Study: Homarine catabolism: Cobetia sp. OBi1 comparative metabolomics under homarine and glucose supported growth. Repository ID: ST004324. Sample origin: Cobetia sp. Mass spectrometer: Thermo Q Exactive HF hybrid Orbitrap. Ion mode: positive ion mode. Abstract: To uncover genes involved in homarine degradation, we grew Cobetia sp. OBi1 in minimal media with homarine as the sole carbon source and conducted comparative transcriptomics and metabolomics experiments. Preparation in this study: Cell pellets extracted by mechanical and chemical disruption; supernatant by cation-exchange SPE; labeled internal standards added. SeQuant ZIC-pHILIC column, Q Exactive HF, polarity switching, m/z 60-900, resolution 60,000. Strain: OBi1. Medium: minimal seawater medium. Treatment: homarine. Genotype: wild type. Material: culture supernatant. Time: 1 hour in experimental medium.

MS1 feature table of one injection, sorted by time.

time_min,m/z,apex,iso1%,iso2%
6.82,285.168,1.5e5,-,-
6.85,96.081,1.8e5,-,-
6.85,479.201,8.5e4,-,-
6.87,450.195,1.7e5,-,-
6.87,300.159,1.6e5,-,-
6.87,105.075,1.4e5,-,-
6.87,137.904,1.2e5,-,-
6.87,172.116,1.0e5,-,-
6.87,326.175,8.7e4,-,-
6.88,500.190,1.0e5,-,-
6.88,324.077,9.3e4,-,-
6.88,126.067,8.9e4,-,-
6.90,191.045,8.0e4,-,-
6.90,64.017,6.8e4,-,-
6.91,140.056,1.2e5,-,-
6.93,263.084,8.2e4,-,-
6.96,101.072,1.4e5,-,-
6.99,283.071,9.8e4,-,-
6.99,383.400,9.2e4,-,-
7.00,98.072,1.2e5,-,-
7.02,110.072,1.6e5,-,-
7.02,105.045,8.1e4,-,-
7.03,74.061,1.1e5,-,-
7.03,457.070,8.4e4,-,-
7.03,109.077,7.8e4,-,-
7.03,111.056,7.7e4,-,-
7.05,111.045,1.8e5,-,-
7.05,129.066,1.5e5,-,-
7.05,189.066,1.5e5,-,-
7.06,111.066,1.7e5,-,-
7.06,354.051,9.1e4,-,-
7.06,97.992,6.5e4,-,-
7.08,191.139,1.4e5,-,-
7.09,94.046,1.5e5,-,-
7.09,141.066,1.0e5,-,-
7.09,297.049,9.5e4,-,-
7.09,218.970,8.9e4,-,-
7.11,138.140,1.9e5,-,-
7.12,75.056,7.0e4,-,-
7.15,89.108,1.4e5,-,-
7.17,274.274,1.4e5,-,-
7.17,116.108,1.1e5,-,-
7.18,339.346,1.8e5,-,-
7.18,240.104,1.1e5,-,-
7.21,111.064,1.3e5,-,-
7.21,277.199,1.3e5,-,-
7.23,227.382,1.7e5,-,-
7.23,371.198,1.3e5,-,-
7.26,137.904,1.5e5,-,-
7.29,239.065,1.6e5,-,-
7.30,197.106,1.9e5,-,-
7.30,207.018,1.1e5,-,-
7.30,308.161,9.4e4,-,-
7.32,165.988,1.2e5,-,-
7.33,85.077,1.3e5,-,-
7.33,125.038,8.9e4,-,-
7.34,274.274,1.4e5,-,-
7.36,181.061,1.8e5,-,-
7.36,339.346,1.6e5,-,-
7.36,339.265,1.4e5,-,-
7.36,140.055,1.2e5,-,-
7.36,92.050,1.1e5,-,-
7.36,101.072,1.1e5,-,-
7.38,300.159,1.2e5,-,-
7.38,105.045,8.7e4,-,-
7.39,225.208,1.1e5,-,-
7.41,137.936,1.8e5,-,-
7.42,125.071,1.3e5,-,-
7.42,172.116,1.1e5,-,-
7.44,227.377,1.2e5,-,-
7.44,230.248,6.7e4,-,-
7.45,185.108,1.5e5,-,-
7.45,126.105,1.1e5,-,-
7.47,60.058,1.5e5,-,-
7.47,313.144,1.1e5,-,-
7.47,500.191,8.3e4,-,-
7.47,87.056,7.9e4,-,-
7.47,355.935,7.9e4,-,-
7.48,137.047,1.2e5,-,-
7.48,165.114,1.1e5,-,-
7.48,354.052,9.4e4,-,-
7.48,472.178,7.8e4,-,-
7.48,106.053,7.5e4,-,-
7.48,109.077,5.7e4,-,-
7.50,116.108,8.7e4,-,-
7.51,202.098,1.4e5,-,-
7.51,131.118,1.3e5,-,-
7.51,166.108,1.0e5,-,-
7.51,478.208,9.0e4,-,-
7.51,251.992,5.6e4,-,-
7.54,432.239,3.8e4,-,-
7.56,60.058,1.2e5,-,-
7.56,354.099,1.1e5,-,-
7.56,99.056,8.5e4,-,-
7.56,141.034,6.7e4,-,-
7.57,411.990,6.4e4,-,-
7.57,223.977,5.1e4,-,-
7.57,336.326,4.9e4,-,-
7.57,104.037,3.7e4,-,-
7.57,340.268,3.4e4,-,-
7.59,98.072,1.1e5,-,-
7.60,93.041,8.2e4,-,-
7.60,343.296,6.5e4,-,-
7.62,268.155,5.0e4,-,-
7.63,241.155,5.8e4,-,-
7.63,405.054,4.9e4,-,-
7.63,230.140,3.0e4,-,-
7.65,446.215,5.2e4,-,-
7.65,183.092,4.8e4,-,-
7.65,413.988,3.8e4,-,-
7.65,95.063,3.5e4,-,-
7.65,216.114,3.1e4,-,-
7.65,99.092,3.0e4,-,-
7.65,76.040,2.6e4,-,-
7.65,136.076,2.4e4,-,-
7.65,126.092,2.3e4,-,-
7.66,279.125,5.4e4,-,-
7.68,515.161,6.3e4,-,-
7.68,125.043,6.1e4,-,-
7.68,352.260,2.9e4,-,-
7.68,235.914,2.5e4,-,-
7.68,189.114,2.1e4,-,-
7.69,159.149,3.0e4,-,-
7.69,159.031,2.7e4,-,-
7.69,177.114,2.3e4,-,-
7.69,147.081,2.2e4,-,-
7.71,100.051,4.3e4,-,-
7.71,92.132,3.5e4,-,-
7.71,117.103,2.6e4,-,-
7.71,213.094,2.5e4,-,-
7.71,149.060,2.1e4,-,-
7.72,174.055,3.4e4,-,-
7.72,226.108,2.3e4,-,-
7.72,166.087,2.1e4,-,-
7.74,302.115,1.7e5,13,-
7.74,60.058,9.1e4,-,-
7.74,114.055,6.8e4,-,-
7.74,164.046,4.5e4,-,-
7.74,128.071,3.6e4,-,-
7.74,141.114,3.3e4,-,-
7.74,156.102,3.1e4,-,-
7.74,95.019,2.9e4,-,-
7.74,147.055,2.7e4,-,-
7.74,340.349,2.5e4,-,-
7.76,112.040,1.4e5,-,-
7.76,241.111,1.2e5,-,-
7.76,138.137,8.0e4,-,-
7.76,468.148,7.0e4,-,-
7.76,112.062,6.6e4,-,-
7.76,132.066,5.3e4,-,-
7.76,128.082,3.8e4,-,-
7.76,136.087,3.5e4,-,-
7.76,708.513,3.2e4,-,-
7.76,126.078,3.1e4,-,-
7.76,263.092,2.8e4,-,-
7.76,149.014,2.2e4,-,-
7.77,105.045,5.8e4,-,-
7.77,369.135,3.3e4,-,-
7.77,129.103,2.9e4,-,-
7.77,122.060,2.6e4,-,-
7.77,145.097,2.5e4,-,-
7.77,129.077,2.4e4,-,-
7.77,73.085,2.2e4,-,-
7.77,106.066,1.8e4,-,-
7.79,279.060,9.5e4,-,-
7.79,93.138,9.1e4,-,-
7.79,93.045,5.7e4,-,-
7.79,212.074,5.0e4,-,-
7.79,140.127,3.4e4,-,-
7.79,126.103,2.9e4,-,-
7.79,137.071,2.6e4,-,-
7.79,680.481,2.4e4,-,-
7.79,199.108,2.3e4,-,-
7.79,511.069,1.9e4,-,-
7.80,114.067,3.4e4,-,-
7.80,219.048,2.6e4,-,-
7.80,302.306,2.6e4,-,-
7.80,278.996,2.5e4,-,-
7.80,120.065,2.0e4,-,-
7.80,107.967,2.0e4,-,-
7.82,121.040,6.3e4,-,-
7.82,235.081,2.9e4,-,-
7.82,161.092,2.4e4,-,-
7.82,124.076,2.3e4,-,-
7.82,117.103,2.0e4,-,-
7.82,536.166,1.9e4,-,-
7.83,349.166,3.5e4,-,-
7.83,149.082,3.2e4,-,-
7.83,273.127,3.0e4,-,-
7.83,211.108,2.8e4,-,-
7.83,460.270,2.5e4,-,-
7.83,135.077,2.3e4,-,-
7.83,87.064,2.0e4,-,-
7.85,84.081,2.5e4,-,-
7.85,109.085,2.3e4,-,-
7.85,233.915,2.0e4,-,-
7.85,313.997,1.8e4,-,-
7.86,94.046,1.5e5,-,-
7.86,128.954,2.5e4,-,-
7.86,101.080,2.3e4,-,-
